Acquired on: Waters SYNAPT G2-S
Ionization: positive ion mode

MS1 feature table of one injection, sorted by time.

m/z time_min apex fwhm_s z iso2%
282.857 4.34 2.3e2 7 - -
89.071 4.34 2.2e2 4 - -
170.097 4.34 1.8e2 7 - -
236.938 4.34 1.7e2 3 - -
293.849 4.34 1.2e2 4 - -
191.934 4.34 3.2e2 4 - -
181.984 4.34 2.0e2 3 - -
112.970 4.34 1.8e2 10 - -
150.947 4.34 1.2e2 6 - -
161.012 4.34 1.0e2 4 - -
104.009 4.34 5.0e2 3 - -
102.013 4.34 3.6e2 3 - -
234.907 4.34 2.1e2 4 - -
101.964 4.34 1.7e2 5 - -
429.235 4.34 1.4e2 10 - -
261.904 4.35 1.8e2 4 - -
103.955 4.35 1.4e2 4 - -
303.884 4.35 9.2e1 3 - -
192.946 4.36 3.3e2 3 - -
172.977 4.36 1.9e2 2 - -
395.677 4.36 1.3e2 4 - -
100.931 4.36 3.4e2 4 - -
142.961 4.36 2.6e2 2 - -
179.927 4.36 2.3e2 8 - -
177.127 4.36 1.5e2 4 - -
212.981 4.36 1.4e2 2 - -
144.982 4.36 1.1e2 2 - -
269.910 4.36 1.0e2 4 - -
307.859 4.37 2.9e2 5 - -
98.974 4.37 2.3e2 9 - -
190.935 4.37 2.2e2 7 - -
166.958 4.37 2.0e2 4 - -
118.921 4.37 2.0e2 4 - -
249.886 4.37 1.4e2 3 - -
149.022 4.37 1.2e2 4 - -
206.916 4.37 1.1e2 3 - -
130.009 4.38 2.8e2 3 - -
124.955 4.38 1.9e2 6 - -
138.964 4.38 1.8e2 3 - -
250.876 4.38 1.7e2 6 - -
179.065 4.38 1.3e2 5 - -
186.901 4.38 1.0e2 3 - -
111.968 4.38 3.1e2 5 - -
138.971 4.38 3.0e2 4 - -
258.887 4.38 2.9e2 4 - -
161.095 4.38 1.6e2 9 - -
247.895 4.38 9.9e1 1 - -
214.913 4.39 2.7e2 2 - -
625.137 4.39 2.4e2 2 - -
199.180 4.39 2.0e2 4 - -
363.787 4.39 1.7e2 5 - -
223.903 4.39 1.4e2 4 - -
309.935 4.39 1.4e2 3 - -
219.897 4.39 1.3e2 3 - -
303.881 4.39 1.0e2 6 - -
155.973 4.40 3.1e2 4 - -
228.893 4.40 2.2e2 4 - -
112.955 4.40 2.1e2 10 - -
224.947 4.40 2.1e2 4 - -
143.958 4.40 1.9e2 7 - -
177.125 4.40 1.9e2 6 - -
357.841 4.40 1.3e2 5 - -
183.921 4.40 3.1e2 5 - -
347.818 4.40 2.4e2 6 - -
97.961 4.40 1.9e2 5 - -
277.879 4.40 1.2e2 5 - -
99.968 4.41 2.7e2 4 - -
195.930 4.41 2.6e2 5 - -
89.940 4.41 2.2e2 3 - -
170.977 4.41 1.8e2 9 - -
201.863 4.41 1.7e2 6 - -
114.969 4.41 1.7e2 14 - -
190.942 4.41 1.4e2 4 - -
222.959 4.41 1.4e2 4 - -
271.909 4.41 1.3e2 6 - -
279.864 4.45 2.7e2 5 - -
262.856 4.45 1.8e2 5 - -
260.937 4.45 1.6e2 4 - -
210.932 4.45 2.9e2 7 - -
624.131 4.45 2.4e2 4 2 -
280.870 4.45 1.3e2 6 - -
218.866 4.45 3.3e2 5 - -
95.973 4.45 2.8e2 6 - -
172.977 4.45 2.6e2 5 - -
275.884 4.45 2.2e2 3 - -
173.869 4.45 1.7e2 6 - -
150.946 4.45 1.7e2 3 - -
101.965 4.45 1.4e2 3 - -
194.116 4.46 6.7e2 8 1 -
139.988 4.46 6.1e2 3 - -
177.957 4.46 4.2e2 8 - -
136.062 4.46 3.1e2 6 - -
158.961 4.46 1.9e2 6 - -
140.961 4.46 1.7e2 4 - -
135.993 4.46 1.4e2 3 - -
88.013 4.46 1.4e2 9 - -
193.907 4.47 2.8e2 2 - -
208.944 4.47 1.3e2 4 - -
88.982 4.47 9.4e1 3 - -
104.008 4.47 5.6e2 7 - -
261.908 4.47 2.2e2 3 - -
130.065 4.47 1.8e2 8 - -
138.972 4.47 1.7e2 3 - -
363.786 4.47 1.2e2 3 - -
141.983 4.48 3.7e2 2 - -
280.095 4.48 3.5e2 2 - -
114.965 4.48 2.4e2 2 - -
139.963 4.48 1.9e2 4 - -
298.834 4.48 1.4e2 6 - -
93.973 4.48 1.0e2 3 - -
145.034 4.49 2.6e2 3 - -
89.939 4.49 1.8e2 2 - -
103.955 4.49 1.2e2 5 - -
597.670 4.49 1.1e2 2 - -
131.950 4.49 1.8e2 9 - -
183.974 4.49 1.8e2 4 - -
190.933 4.50 5.0e2 3 - -
790.341 4.50 1.9e2 4 - -
192.938 4.50 1.6e2 3 - -
194.941 4.50 1.2e2 3 - -
186.899 4.50 1.2e2 4 - -
171.149 4.51 5.4e2 1 - -
192.940 4.51 3.0e2 5 - -
213.888 4.51 2.5e2 3 - -
258.886 4.51 2.4e2 5 - -
138.963 4.51 1.4e2 4 - -
202.894 4.51 1.2e2 3 - -
190.944 4.51 1.0e2 3 - -
224.948 4.51 2.8e2 2 - -
142.961 4.51 2.7e2 5 - -
187.127 4.51 1.6e2 3 - -
165.912 4.51 1.2e2 4 - -
392.813 4.52 1.9e2 7 - -
275.887 4.52 1.8e2 2 - -
124.956 4.52 1.8e2 2 - -
282.859 4.52 1.6e2 5 - -
172.975 4.52 9.7e1 2 - -
118.920 4.52 8.9e1 2 - -
230.889 4.52 9.1e2 12 - -
116.975 4.52 2.9e2 8 - -
161.011 4.52 2.4e2 3 - -
395.678 4.52 2.1e2 3 - -
208.911 4.52 1.8e2 2 - -
233.079 4.52 1.1e2 4 - -
94.965 4.53 3.4e2 6 - -
177.958 4.53 3.4e2 2 - -
141.002 4.53 2.4e2 5 - -
331.843 4.53 2.1e2 2 - -
236.937 4.53 1.8e2 3 - -
98.970 4.53 1.7e2 9 - -
114.960 4.53 1.2e2 1 - -
195.911 4.53 4.1e2 2 - -
624.137 4.53 1.4e2 2 - -
110.009 4.53 9.9e1 2 - -
217.859 4.53 1.9e2 8 - -
279.864 4.53 1.8e2 4 - -
177.126 4.53 1.6e2 4 - -
122.060 4.53 1.5e2 3 - -
275.878 4.53 1.4e2 5 - -
191.141 4.53 1.3e2 3 - -
112.051 4.54 1.6e2 4 - -
101.965 4.54 1.5e2 5 - -
183.113 4.54 1.5e2 3 - -
616.648 4.55 3.9e2 4 - -
140.960 4.55 1.5e2 1 - -
597.672 4.55 1.4e2 2 - -
121.972 4.55 1.1e2 2 - -
157.083 4.55 4.7e2 2 - -
261.906 4.55 2.2e2 2 - -
413.266 4.55 2.1e2 7 - -
195.122 4.55 1.5e2 2 - -
135.988 4.55 1.0e2 2 - -
137.964 4.55 5.3e2 4 - -
155.975 4.55 2.8e2 1 - -
183.921 4.55 2.4e2 3 - -
142.966 4.55 2.1e2 3 - -
158.961 4.55 1.7e2 5 - -
277.879 4.55 1.7e2 2 - -
193.905 4.55 1.3e2 5 - -
161.096 4.56 3.0e2 3 - -
179.064 4.56 1.3e2 3 - -
195.930 4.57 3.7e2 4 - -
347.818 4.57 2.2e2 2 - -
86.953 4.57 1.6e2 2 - -
168.954 4.57 2.5e2 2 - -
149.023 4.57 2.2e2 5 - -
617.149 4.57 1.8e2 2 - -
138.965 4.57 1.2e2 8 - -
98.961 4.58 8.5e2 16 - -
130.967 4.58 2.5e2 8 - -
90.977 4.58 1.6e2 5 - -
118.086 4.58 4.1e2 2 - -
127.956 4.58 1.2e2 3 - -
182.987 4.58 1.0e2 3 - -
144.981 4.58 9.7e1 3 - -
191.940 4.59 4.4e2 5 - -
183.973 4.59 2.6e2 3 - -
138.989 4.59 2.6e2 4 - -
247.881 4.59 1.7e2 3 - -
182.029 4.59 1.6e2 10 - -
